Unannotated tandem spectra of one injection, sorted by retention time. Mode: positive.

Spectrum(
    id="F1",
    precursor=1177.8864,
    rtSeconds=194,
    msms=[(339.2677,920),(357.2776,10000),(358.2818,2893),(359.2829,425),(375.2875,1450),(376.2917,475),(767.5834,361),(785.5900,1000),(786.5926,609)]
)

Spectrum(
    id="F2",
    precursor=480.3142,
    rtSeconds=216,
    msms=[(95.0867,2304),(121.0970,1910),(149.0968,2030),(151.0738,1788),(175.1490,1879),(235.1379,1758),(311.2575,2121),(339.2800,1879),(340.2897,1697),(480.3178,10000)]
)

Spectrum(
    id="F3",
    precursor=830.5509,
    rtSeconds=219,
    msms=[(104.1058,4294),(146.9793,574),(184.0722,1017),(368.1818,598),(459.2478,8901),(460.2448,2380),(518.3208,10000),(519.3260,2930),(520.2827,586),(671.2812,610)]
)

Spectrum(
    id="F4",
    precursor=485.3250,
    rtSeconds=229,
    msms=[(104.1054,2786),(147.1148,2438),(175.1463,2057),(184.0719,3152),(187.1475,3035),(189.1643,2537),(215.1325,1940),(230.1521,3152),(257.1637,10000),(258.1690,2073)]
)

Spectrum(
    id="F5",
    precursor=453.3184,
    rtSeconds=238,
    msms=[(115.0366,1881),(123.0769,1115),(145.0998,1516),(147.1171,1028),(149.0977,1150),(175.1447,1132),(216.1465,923),(231.1342,1011),(361.2592,958),(453.3175,10000)]
)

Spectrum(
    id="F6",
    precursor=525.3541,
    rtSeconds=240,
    msms=[(120.0765,382),(121.1008,408),(135.1164,391),(164.0711,486),(184.0746,634),(339.2876,921),(341.3068,695),(469.2260,434),(475.2819,408),(525.3534,10000)]
)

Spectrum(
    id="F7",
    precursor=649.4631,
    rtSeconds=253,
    msms=[(86.0760,202),(259.2024,156),(335.2173,1270),(336.2211,273),(337.2361,883),(338.2373,341),(385.1841,153),(647.2309,184),(647.4391,167),(649.4659,10000)]
)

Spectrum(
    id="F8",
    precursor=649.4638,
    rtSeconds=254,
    msms=[(98.9770,392),(125.1280,402),(200.1076,392),(277.1224,443),(335.2198,1268),(337.2328,1556),(338.2348,536),(339.2430,526),(646.2391,423),(649.4638,10000)]
)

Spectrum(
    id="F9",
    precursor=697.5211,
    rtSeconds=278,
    msms=[(173.0966,164),(213.1574,202),(242.2415,269),(351.2549,176),(563.2723,227),(618.8439,206),(695.4109,197),(695.4545,378),(695.5266,159),(697.5220,10000)]
)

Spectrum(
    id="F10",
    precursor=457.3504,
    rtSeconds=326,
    msms=[(118.9424,648),(143.0707,612),(149.1350,737),(161.0979,720),(183.1122,612),(191.1175,612),(219.0941,701),(219.1733,1672),(273.2582,1025),(457.3480,10000)]
)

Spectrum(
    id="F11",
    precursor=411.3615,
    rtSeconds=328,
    msms=[(95.0856,10000),(111.0802,6001),(135.1165,9585),(147.1157,5752),(151.0755,8584),(159.1166,7085),(175.1490,8501),(177.1641,5415),(191.1771,6499),(203.1790,7085)]
)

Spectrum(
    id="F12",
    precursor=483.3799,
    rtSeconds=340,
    msms=[(133.0022,1053),(217.1342,957),(247.2438,885),(322.2609,1005),(341.3006,1292),(406.4153,861),(453.3598,909),(454.3874,837),(481.3623,909),(483.3792,10000)]
)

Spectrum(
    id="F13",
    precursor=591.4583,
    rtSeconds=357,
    msms=[(124.0854,607),(159.0973,578),(252.1718,593),(293.2069,2932),(321.2396,1615),(322.2447,652),(462.2496,578),(533.2650,770),(588.3329,578),(591.4589,10000)]
)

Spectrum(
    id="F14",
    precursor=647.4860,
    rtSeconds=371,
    msms=[(333.2402,1373),(334.2415,565),(337.2344,10000),(338.2376,1918),(339.2405,406),(647.4846,3677)]
)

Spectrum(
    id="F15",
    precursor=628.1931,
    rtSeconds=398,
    msms=[(223.0612,6997),(225.0458,5498),(266.9967,4114),(285.0073,4814),(299.0600,5752),(300.0621,4834),(355.0694,10000),(356.0704,5811),(359.0271,3782),(371.0982,2729)]
)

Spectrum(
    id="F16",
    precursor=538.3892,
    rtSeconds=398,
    msms=[(228.1294,1411),(243.1589,1312),(258.1848,10000),(259.1899,2278),(260.1909,1238),(275.1488,1857),(282.2791,2698),(372.2525,1534),(382.2651,2228),(400.2869,1460)]
)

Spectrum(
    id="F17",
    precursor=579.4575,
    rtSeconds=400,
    msms=[(138.0957,831),(177.1100,781),(181.9447,1083),(209.1629,907),(295.2251,1234),(296.2247,831),(306.3182,781),(307.2195,1763),(379.3348,932),(579.4570,10000)]
)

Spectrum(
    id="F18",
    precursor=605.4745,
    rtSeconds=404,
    msms=[(135.1236,110),(184.0811,110),(307.1730,196),(307.2237,2529),(308.2247,572),(309.2282,115),(321.2393,1882),(322.1972,255),(322.2421,231),(605.4744,10000)]
)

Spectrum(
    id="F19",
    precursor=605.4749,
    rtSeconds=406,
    msms=[(147.1194,103),(307.2237,3303),(308.2273,602),(309.2266,107),(321.1815,116),(321.2395,1707),(322.2385,182),(595.3240,100),(603.4402,107),(605.4745,10000)]
)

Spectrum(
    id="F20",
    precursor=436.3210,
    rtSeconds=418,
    msms=[(192.0643,1763),(217.1459,1740),(324.1907,1860),(336.1956,2391),(337.1964,1522),(364.2280,10000),(365.2294,4058),(366.2291,1498),(380.2527,5073),(381.2710,1449)]
)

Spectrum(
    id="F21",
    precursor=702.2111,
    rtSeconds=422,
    msms=[(167.0538,2883),(223.0629,4629),(225.0439,4011),(285.0089,4233),(299.0599,10000),(355.0697,9707),(356.0681,4268),(359.0267,5361),(373.0870,2976),(429.0882,3257)]
)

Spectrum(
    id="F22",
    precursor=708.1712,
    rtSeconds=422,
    msms=[(168.0546,2734),(225.0600,3516),(226.0637,3282),(287.0068,3398),(356.0692,2930),(357.0679,3438),(358.0679,4764),(360.0354,4180),(361.0304,3398),(708.1705,10000)]
)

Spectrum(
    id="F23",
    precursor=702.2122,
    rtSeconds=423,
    msms=[(167.0544,1769),(223.0622,3999),(225.0423,2372),(285.0097,3086),(299.0604,4624),(355.0692,10000),(356.0689,3215),(357.0659,2241),(359.0271,4976),(360.0273,2725)]
)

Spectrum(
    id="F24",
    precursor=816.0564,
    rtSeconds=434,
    msms=[(117.0900,3657),(175.1311,2477),(184.0712,2754),(331.2115,1459),(505.3334,2522),(506.3391,2430),(563.3300,1505),(563.3775,1436),(621.4116,1945),(816.0588,10000)]
)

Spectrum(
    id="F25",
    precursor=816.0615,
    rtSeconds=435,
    msms=[(117.0951,1970),(175.1338,3267),(184.0721,2145),(447.2928,3092),(505.3306,2220),(561.3585,1695),(563.3802,3267),(679.4561,2119),(738.4990,1796),(816.0618,10000)]
)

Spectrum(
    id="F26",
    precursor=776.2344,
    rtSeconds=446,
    msms=[(167.0555,2996),(223.0646,4890),(225.0422,2532),(285.0124,2544),(299.0608,9023),(355.0706,10000),(356.0710,3948),(357.0695,2428),(359.0284,6270),(371.1012,2798)]
)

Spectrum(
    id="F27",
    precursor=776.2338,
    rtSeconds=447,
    msms=[(167.0552,2357),(223.0634,4087),(285.0079,3472),(299.0613,7510),(301.0606,2325),(355.0694,10000),(356.0710,4995),(359.0286,5786),(371.0992,3149),(429.0899,2815)]
)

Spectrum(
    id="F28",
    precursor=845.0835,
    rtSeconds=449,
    msms=[(117.0889,2939),(175.1334,2379),(331.2075,1257),(389.2486,2069),(505.3335,2629),(506.3297,1219),(622.4190,1548),(680.4649,3289),(737.5027,1683),(845.0827,10000)]
)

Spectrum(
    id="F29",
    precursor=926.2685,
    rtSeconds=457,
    msms=[(299.0616,3289),(303.0247,2864),(355.0710,10000),(356.0661,2600),(357.0695,2122),(359.0282,3289),(371.0974,2705),(372.1032,2202),(373.0847,2651),(429.0887,2069)]
)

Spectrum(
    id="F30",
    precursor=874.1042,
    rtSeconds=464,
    msms=[(389.2470,1620),(447.2941,2612),(448.2928,1157),(505.3318,2429),(563.3795,3406),(619.4010,1141),(621.4155,2627),(737.4980,1289),(795.5380,2710),(874.1028,10000)]
)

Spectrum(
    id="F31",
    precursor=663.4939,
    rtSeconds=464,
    msms=[(158.0821,1039),(226.9566,1527),(311.2931,1161),(403.2618,1141),(421.2691,2097),(468.8137,1508),(576.4617,2036),(577.4661,2749),(645.4898,1385),(663.4930,10000)]
)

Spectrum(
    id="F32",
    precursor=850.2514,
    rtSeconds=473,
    msms=[(223.0650,3953),(281.0509,2064),(285.0054,2323),(299.0610,4888),(300.0594,1565),(355.0683,10000),(356.0726,3372),(359.0269,2097),(371.1008,3694),(373.0840,2339)]
)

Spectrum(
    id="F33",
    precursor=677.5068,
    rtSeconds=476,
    msms=[(128.0290,731),(175.1335,768),(216.9193,768),(269.8810,878),(348.2540,1042),(435.2791,1298),(436.2864,1279),(590.4017,786),(590.4795,987),(677.5074,10000)]
)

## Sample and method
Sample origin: Mus musculus
MS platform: impact
Sample: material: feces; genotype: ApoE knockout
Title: ApoE-Knockout Mice Hypoxia Antibiotics
Tags: Fecal, Mouse, Hypoxia
